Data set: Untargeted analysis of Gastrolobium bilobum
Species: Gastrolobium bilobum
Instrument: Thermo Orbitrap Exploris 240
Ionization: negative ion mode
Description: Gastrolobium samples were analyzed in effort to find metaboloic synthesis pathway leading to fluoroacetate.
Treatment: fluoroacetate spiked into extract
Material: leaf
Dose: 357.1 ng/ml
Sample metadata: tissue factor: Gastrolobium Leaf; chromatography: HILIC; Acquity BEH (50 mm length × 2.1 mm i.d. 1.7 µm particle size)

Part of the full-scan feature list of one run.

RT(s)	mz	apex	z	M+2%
78	269.911	8.1e4	-	-
78	339.130	6.7e4	-	-
78	478.157	2.7e5	1	-
78	423.179	1.7e5	1	29
78	461.167	1.2e5	1	-
78	505.229	1.2e5	-	-
78	242.892	8.1e4	-	-
78	297.083	5.2e4	-	-
79	295.031	3.3e5	1	-
79	356.120	1.4e5	-	-
79	364.873	6.5e4	-	-
79	231.012	6.1e4	-	-
79	311.924	5.4e4	-	-
79	59.014	2.2e5	-	-
79	293.013	9.5e4	-	-
79	495.147	8.8e4	-	-
79	185.007	6.2e4	-	-
79	144.992	4.7e4	-	-
79	161.876	4.6e4	-	-
79	381.031	5.4e4	-	-
79	189.004	4.8e5	1	-
79	257.819	2.5e5	-	-
79	288.929	1.0e5	-	-
79	66.010	9.2e4	-	-
79	297.869	7.5e4	-	-
79	321.904	5.6e4	-	-
79	197.808	4.8e4	-	-
79	255.822	2.5e5	-	-
79	161.009	1.8e5	-	-
79	261.892	1.3e5	-	-
79	259.816	9.4e4	-	-
79	348.859	7.9e4	-	-
79	197.852	7.5e4	-	-
79	202.018	7.3e4	-	-
79	219.846	5.5e4	-	-
79	299.866	5.2e4	-	-
79	68.014	5.2e4	-	-
79	214.873	4.4e4	-	-
79	89.024	5.7e5	-	-
79	202.929	1.1e5	-	-
79	168.836	9.6e4	-	-
79	296.981	9.3e4	-	-
79	195.855	7.4e4	-	-
79	187.889	5.5e4	-	-
79	357.880	4.8e4	-	-
79	242.015	2.6e5	-	-
79	224.005	1.3e5	-	-
79	177.063	9.8e4	-	-
79	263.889	8.9e4	-	-
79	192.900	8.1e4	-	-
79	184.890	4.9e4	-	-
80	353.109	3.5e5	1	-
80	343.080	1.1e5	-	-
80	289.088	4.9e4	-	-
80	363.973	4.5e4	-	-
80	359.877	4.5e4	-	-
80	242.052	5.2e5	1	-
80	93.008	4.5e5	-	-
80	217.030	6.5e4	-	-
80	185.926	6.4e4	-	-
80	199.850	5.4e4	-	-
80	149.045	7.4e4	-	-
80	205.994	6.7e4	-	-
80	476.185	5.0e4	-	-
80	297.119	3.1e5	1	-
80	189.077	1.9e5	-	-
80	215.033	1.9e5	-	-
80	293.049	1.6e5	-	-
80	159.030	1.6e5	-	-
80	287.090	1.4e5	-	-
80	179.056	1.2e5	-	-
80	365.107	9.0e4	-	-
80	214.996	7.6e4	-	-
80	314.109	4.5e5	-	-
80	492.136	1.1e5	-	-
80	421.096	5.6e4	-	-
80	455.177	5.1e4	-	-
80	210.867	4.8e4	-	-
80	214.887	4.5e4	-	-
80	159.887	7.4e4	-	-
80	144.943	5.7e4	-	-
80	475.146	5.0e4	-	-
80	401.145	4.9e4	-	-
80	441.198	4.7e4	-	-
80	437.122	2.4e5	1	28
80	311.135	1.1e5	-	-
80	472.167	6.9e4	-	-
81	328.125	1.1e5	-	-
81	208.061	5.6e4	-	-
81	315.113	5.3e4	-	-
81	216.088	4.5e4	-	-
81	306.058	4.5e4	-	-
81	120.032	2.1e5	-	-
81	515.138	7.0e4	-	-
81	470.188	6.2e4	-	-
81	301.106	5.4e4	-	-
81	453.198	9.2e4	-	-
81	466.193	6.9e4	-	-
81	226.909	6.7e4	-	-
81	388.842	5.8e4	-	-
